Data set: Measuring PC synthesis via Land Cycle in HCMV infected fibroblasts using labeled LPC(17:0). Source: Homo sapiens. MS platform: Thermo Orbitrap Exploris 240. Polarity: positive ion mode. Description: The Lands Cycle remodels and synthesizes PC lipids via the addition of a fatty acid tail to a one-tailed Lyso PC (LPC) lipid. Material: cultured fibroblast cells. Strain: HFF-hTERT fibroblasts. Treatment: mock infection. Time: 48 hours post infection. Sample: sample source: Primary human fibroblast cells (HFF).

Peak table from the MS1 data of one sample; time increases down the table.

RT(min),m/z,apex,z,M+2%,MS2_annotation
6.83,804.5161,1.2e6,1,-,
6.83,883.6533,1.2e6,1,-,
6.83,892.5909,1.1e6,1,-,C46H87NO13P+
6.84,530.4413,9.0e6,1,6,
6.84,614.5353,6.1e6,1,12,
6.84,762.5285,2.8e6,-,-,
6.84,535.3966,1.5e6,1,-,
6.85,728.5200,9.7e6,1,-,
6.85,930.6065,1.6e6,1,-,
6.85,1261.8141,1.0e6,1,33,
6.85,664.4914,8.0e5,-,-,
6.86,706.5378,2.4e8,1,10,
6.86,789.5754,1.6e6,1,-,
6.86,702.5075,1.0e6,-,-,C38H73NO8P+
6.87,744.5535,2.8e7,1,12,
6.87,793.5709,2.8e6,-,-,
6.87,768.5538,2.3e6,-,-,
6.87,776.5445,1.9e6,1,-,
6.87,577.5187,1.9e6,1,-,
6.87,736.5863,1.8e6,-,-,
6.87,877.6644,1.6e6,1,-,
6.87,798.5266,1.4e6,1,-,
6.88,796.5078,1.1e6,-,-,
6.90,729.5911,7.2e6,1,13,C41H82N2O6P+
6.90,737.5890,9.2e5,-,-,
6.90,830.5314,8.3e5,1,-,
6.91,492.4772,1.9e6,1,-,Cer 32:1;O2; C32H63NO3 [M+H-H2O]+
6.91,763.5315,1.4e6,-,-,
6.91,784.5100,1.2e6,-,-,
6.91,808.5479,9.2e5,-,-,
6.92,836.5429,2.5e6,-,-,PS 40:6; C46H78NO10P [M+H]+
6.92,825.5756,1.3e6,-,-,
6.92,510.4880,8.7e5,1,-,
6.93,705.5905,1.0e8,1,10,
6.93,756.5537,4.2e7,1,-,
6.93,727.5726,7.6e6,1,-,
6.93,759.5632,1.0e6,-,-,
6.93,830.5690,9.9e5,1,-,
6.93,678.5430,8.4e5,-,-,
6.94,1438.0788,1.1e6,1,-,
6.95,1464.0994,1.0e7,-,-,
6.95,1466.1067,4.0e6,-,-,
6.95,1437.1360,1.6e6,1,-,
6.95,824.5389,1.3e6,-,-,
6.95,714.5063,1.2e6,-,-,
6.95,813.5750,8.3e5,-,-,
6.97,397.3312,3.3e6,1,-,C24H45O4+
6.97,903.6791,1.3e6,1,-,
6.97,741.0537,8.9e5,2,-,
6.98,690.5067,1.7e7,1,9,
6.98,425.3624,3.4e6,1,-,C26H49O4+
6.98,671.6010,3.4e6,-,-,
6.98,736.5649,3.1e6,-,-,
6.98,802.5603,2.0e6,1,-,
6.98,743.5446,1.8e6,2,-,
6.98,591.4598,1.2e6,1,-,
6.98,628.5507,8.0e5,-,-,
6.99,586.5040,1.2e7,1,10,
6.99,819.5869,3.8e6,1,-,
6.99,755.0381,2.3e6,-,-,
6.99,1120.8102,1.2e6,-,-,
7.00,754.5354,2.8e7,1,-,
7.00,712.4877,2.2e6,1,-,
7.00,1422.0543,1.6e6,1,42,
7.00,770.5076,1.3e6,1,-,
7.00,656.5834,1.2e6,1,-,
7.01,732.5533,9.4e8,1,12,
7.01,717.5904,1.2e7,1,13,C40H81N2O6P [M+H]+
7.01,1465.1030,8.2e6,-,-,
7.01,670.5980,7.2e6,-,-,
7.01,794.5700,2.4e6,1,-,
7.01,822.5243,2.0e6,1,-,
7.01,1467.1097,1.4e6,-,-,
7.01,1444.0358,1.2e6,-,-,
7.01,810.5253,8.1e5,1,-,
7.02,835.5799,8.6e5,-,-,
7.03,767.5400,8.8e5,-,-,
7.04,843.5846,2.5e6,-,-,
7.04,848.5407,1.2e6,-,-,C45H80NNaO10P+
7.04,627.5344,9.5e5,-,-,
7.05,927.6795,8.5e5,-,-,
7.06,911.5622,3.6e6,1,15,C47H85NaO13P+
7.07,906.6062,2.7e7,1,16,PI 38:3; C47H85O13P [M+NH4]+
7.07,806.5691,2.6e7,1,-,
7.07,780.5511,1.2e7,1,-,C42H80NNaO8P+
7.07,889.5799,9.0e6,1,13,
7.07,629.5501,8.3e6,1,10,
7.07,770.5692,6.1e6,-,-,
7.07,882.6061,5.5e6,1,15,
7.07,605.5497,4.6e6,1,-,
7.07,518.4929,4.2e6,1,-,
7.07,865.5876,3.1e6,1,12,
7.07,1490.1163,2.8e6,1,49,
7.07,788.5448,2.4e6,-,-,PS 36:2; C42H78NO10P [M+H]+
7.07,789.5459,2.2e6,-,-,
7.07,1466.9103,1.7e6,1,-,
7.07,844.5881,1.5e6,-,-,
7.07,837.5474,1.4e6,-,-,
7.07,1517.1359,1.4e6,-,-,
7.07,826.5590,1.2e6,-,-,
